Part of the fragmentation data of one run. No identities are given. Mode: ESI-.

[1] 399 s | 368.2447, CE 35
324.0916 -> 100; 296.0970 -> 51; 224.0758 -> 49; 199.0444 -> 38; 268.0655 -> 18; 116.8470 -> 16; 200.8785 -> 15; 67.0862 -> 13

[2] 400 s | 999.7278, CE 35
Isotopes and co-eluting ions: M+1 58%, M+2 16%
255.2314 -> 100; 536.1302 -> 59; 424.9312 -> 57; 564.7682 -> 57; 360.2436 -> 53; 257.0332 -> 52; 158.0481 -> 51; 266.7838 -> 51; 258.8587 -> 49; 153.0455 -> 47; 289.2477 -> 47; 342.8713 -> 47; 147.1128 -> 44; 143.0229 -> 44; 169.9863 -> 42; 138.8880 -> 39; 105.0985 -> 33

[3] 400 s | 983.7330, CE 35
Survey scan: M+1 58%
329.2310 -> 100; 478.9857 -> 97; 667.5325 -> 92; 128.1290 -> 59; 110.8693 -> 58; 105.0355 -> 55; 102.8604 -> 54

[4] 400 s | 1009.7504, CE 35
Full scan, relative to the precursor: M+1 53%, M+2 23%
281.2470 -> 100; 358.9017 -> 65; 619.3516 -> 58; 262.8733 -> 58; 893.9792 -> 58; 309.9270 -> 53; 283.2518 -> 53; 729.1780 -> 50; 192.1277 -> 49; 434.9081 -> 48; 200.9580 -> 46; 112.0000 -> 34; 106.0197 -> 30; 99.0135 -> 30; 103.8475 -> 27

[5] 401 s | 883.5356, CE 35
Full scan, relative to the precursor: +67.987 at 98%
295.2979 -> 100; 443.6643 -> 96; 268.0354 -> 93; 437.1373 -> 86; 188.1244 -> 85; 457.2276 -> 82; 177.8377 -> 74; 151.9897 -> 73; 121.9630 -> 60; 104.9927 -> 56

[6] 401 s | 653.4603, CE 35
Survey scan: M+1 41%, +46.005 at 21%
125.0963 -> 100; 653.4609 -> 48; 255.2311 -> 46; 499.3611 -> 37; 277.0512 -> 34; 453.9005 -> 33; 318.7451 -> 32; 139.8171 -> 30; 213.1935 -> 29

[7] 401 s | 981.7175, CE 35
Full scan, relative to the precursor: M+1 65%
255.2311 -> 100; 646.6531 -> 62; 517.5374 -> 57; 693.3782 -> 55; 294.7614 -> 55; 507.4064 -> 54; 876.5164 -> 54; 918.9592 -> 53; 876.4178 -> 52; 208.2561 -> 52; 253.2348 -> 49; 307.1626 -> 46; 235.9209 -> 45; 144.1634 -> 42; 148.0092 -> 40; 219.2648 -> 40; 121.8987 -> 32; 110.8978 -> 31

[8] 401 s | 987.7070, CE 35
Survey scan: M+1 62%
388.7260 -> 100; 273.1299 -> 96; 752.6938 -> 90; 708.7587 -> 85; 562.5831 -> 79; 506.9214 -> 79; 626.8837 -> 79; 786.6631 -> 77; 627.3057 -> 76; 228.1378 -> 76; 565.3907 -> 75; 209.8202 -> 74; 192.1248 -> 69; 203.9451 -> 65; 122.0245 -> 55; 135.8497 -> 51; 107.9324 -> 44

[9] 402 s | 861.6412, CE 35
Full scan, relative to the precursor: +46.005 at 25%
861.6415 -> 100; 281.2466 -> 59; 425.1723 -> 22; 797.5587 -> 21; 663.7803 -> 21; 725.8244 -> 21; 315.2405 -> 19; 241.2064 -> 17; 273.2950 -> 17; 172.1677 -> 16; 256.1385 -> 16; 114.9801 -> 14; 113.8883 -> 12

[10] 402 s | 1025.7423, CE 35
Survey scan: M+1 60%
281.2463 -> 100; 865.7905 -> 51; 603.9749 -> 50; 451.8392 -> 49; 314.7505 -> 47; 232.2309 -> 45; 573.9072 -> 41; 741.9232 -> 41; 142.9872 -> 33; 105.0596 -> 27; 108.9145 -> 25; 102.0967 -> 24; 108.0651 -> 23

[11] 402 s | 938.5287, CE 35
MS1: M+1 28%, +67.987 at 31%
112.9850 -> 100; 264.9554 -> 93; 362.0030 -> 93; 318.2165 -> 92; 246.0372 -> 92; 163.9129 -> 88; 174.9607 -> 79

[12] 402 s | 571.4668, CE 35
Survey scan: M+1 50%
525.3300 -> 100; 391.2303 -> 87; 393.2329 -> 68; 453.6739 -> 63; 469.5614 -> 60; 319.7828 -> 59; 87.0076 -> 58; 269.0550 -> 58; 324.2123 -> 56

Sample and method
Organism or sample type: Homo sapiens
Acquired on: Obitrap ID-X Tribrid
Sample: decomposition stage: Fresh; clinical group: deceased body donor; method: HILIC, negative ESI, metabolomics; material: tibial bone; time: 2-10 days (fresh, pre-placement)
Title: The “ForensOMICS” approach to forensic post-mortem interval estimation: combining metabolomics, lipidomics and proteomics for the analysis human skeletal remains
